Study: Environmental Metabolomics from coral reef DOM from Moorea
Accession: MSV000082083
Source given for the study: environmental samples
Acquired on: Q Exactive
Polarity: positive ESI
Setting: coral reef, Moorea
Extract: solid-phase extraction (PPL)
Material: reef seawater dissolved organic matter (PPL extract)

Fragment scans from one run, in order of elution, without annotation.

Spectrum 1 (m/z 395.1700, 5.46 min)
S (above 20% of base peak) | 395.1730 377.1609 363.1522 359.1493 349.1650 345.1350 331.1548 317.1392 313.1435 303.1242 299.1277 289.1436 285.1481 285.1122 271.1331 257.1176 253.1235 243.1381 243.1017 239.1075 229.1224 225.1274 215.1072 211.1130 201.0917 199.1126 196.0977 187.1121 183.1173 173.0960 171.1166 164.0705 159.0806 157.1014 145.1014 109.0649

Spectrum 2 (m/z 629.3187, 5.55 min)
S (above 20% of base peak) | 629.3190 547.3459 505.2986
M (5-20%) | 343.2097 285.1674 227.1257
W (below 5%) | 563.3423 489.3039 447.2584 431.2629 417.2466 389.2159 359.2049 345.1900 315.1787 299.1834 287.1458 213.1083 169.0830 155.0674 127.0746 104.9818 83.0484

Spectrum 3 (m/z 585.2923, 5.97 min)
S (above 20% of base peak) | 585.2986 447.2570 285.1674 227.1258
M (5-20%) | 489.3021 431.2628
W (below 5%) | 555.2822 505.2994 417.2463 389.2161 373.2216 359.2046 345.1888 343.2088 331.1727 315.1775 301.1624 299.1823 287.1464 257.1364 213.1100 211.1310 169.0839 155.0689 153.0890 97.0262

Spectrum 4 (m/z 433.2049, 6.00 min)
S (above 20% of base peak) | 415.1778 401.1650 398.1530 397.1635 369.1736 366.1272 355.1544 341.1407 283.1329 267.1386 253.1228 239.1062 224.0955 211.1124 201.0919 199.1122 189.0910 187.1123 185.0964 173.0968 167.0706 166.0538 161.0962 159.0809 149.0963 147.0806 135.0808 119.0858 117.0912 109.0648 105.0701 97.0650 95.0493 93.0700 91.0544 83.0493

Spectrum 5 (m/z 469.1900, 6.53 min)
S (above 20% of base peak) | 469.1907 331.1731 169.0838
M (5-20%) | 373.2203 315.1786
W (below 5%) | 454.1693 447.3463 434.1889 401.1616 391.1761 389.2156 355.1548 327.1589 273.1310 267.1377 253.1231 227.1259 191.1068 187.1121 177.0914 173.0960 163.0756 155.0692 135.0805 127.0754 125.0594 123.0804 121.0648 119.0856 109.0648 107.0854 105.0700 97.0258 93.0697 83.0493 81.0700

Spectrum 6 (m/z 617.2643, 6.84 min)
S (above 20% of base peak) | 617.2645 447.2567
M (5-20%) | 489.3037 431.2614 285.1672 227.1256
W (below 5%) | 505.2979 447.3519 389.2141 359.2054 343.2087 331.1741 287.1461 227.1032 211.1312 197.1155 169.0835 167.1048 155.0688 153.0895 141.0915 119.0856 109.0645 87.0442 83.0493

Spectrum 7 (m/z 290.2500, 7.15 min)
S (above 20% of base peak) | 290.2476 138.1278
M (5-20%) | 240.1677 222.1572 194.1622
W (below 5%) | 241.1069 221.1539 204.1465 193.1588 180.1466 178.1309 176.1516 162.1360 156.1101 155.1067 138.0633 137.0598 130.0580 129.0547 125.0597 114.0994 113.0961 101.0597 99.0804 97.0649 96.0888 95.0856 85.1013 81.0700 79.0544

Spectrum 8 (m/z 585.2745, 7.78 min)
S (above 20% of base peak) | 585.2749
M (5-20%) | 489.3044 447.2571 287.1465 227.1258
W (below 5%) | 505.2982 431.2623 389.2154 375.1993 373.2210 343.2098 331.1723 301.1633 299.1832 285.1673 257.1360 243.1206 192.1384 186.0867 183.0989 169.0844 155.0686 153.0889 119.0495 97.0262 83.0494

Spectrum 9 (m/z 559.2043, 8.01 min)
S (above 20% of base peak) | 559.2036 389.2150 227.1257
M (5-20%) | 512.2092 479.2289 447.2568 373.2203 331.1733 317.1390 315.1779 169.0836
W (below 5%) | 421.1865 285.1675 139.0730

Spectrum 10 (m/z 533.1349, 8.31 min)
S (above 20% of base peak) | 454.1670 389.2151 331.1729 169.0837
M (5-20%) | 421.1875 315.1785 83.0493
W (below 5%) | 373.2205 291.0706 227.1259 161.0966 149.0961 141.0910 133.1014 127.0754 121.0651 109.0651 95.0854 87.0442 81.0700

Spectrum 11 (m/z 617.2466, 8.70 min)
S (above 20% of base peak) | 617.2457 447.2569 285.1671 227.1257
M (5-20%) | 570.2510 537.2706 505.2986 431.2624 389.2147
W (below 5%) | 571.2580 479.2285 421.1873 375.1822 373.2208 359.2050 331.1733 317.1390 315.1799 301.1625 287.1474 257.1352 243.1212 241.1417 229.1051 213.1102 211.1309 197.1153 183.0997 169.0836 167.1047 155.0683 153.0888 139.0737 117.0547 97.0261 83.0494

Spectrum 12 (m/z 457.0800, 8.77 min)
S (above 20% of base peak) | 457.0823 393.1380
M (5-20%) | 391.1224
W (below 5%) | 424.1018 392.1300 359.1508 337.1108 327.1772 303.1227 301.1088 271.1514 269.1353 242.9802 197.1147 155.0684 153.0520 145.1003 139.0737 133.1003 121.1008 119.0850 107.0849 93.0693 83.0487 81.0695
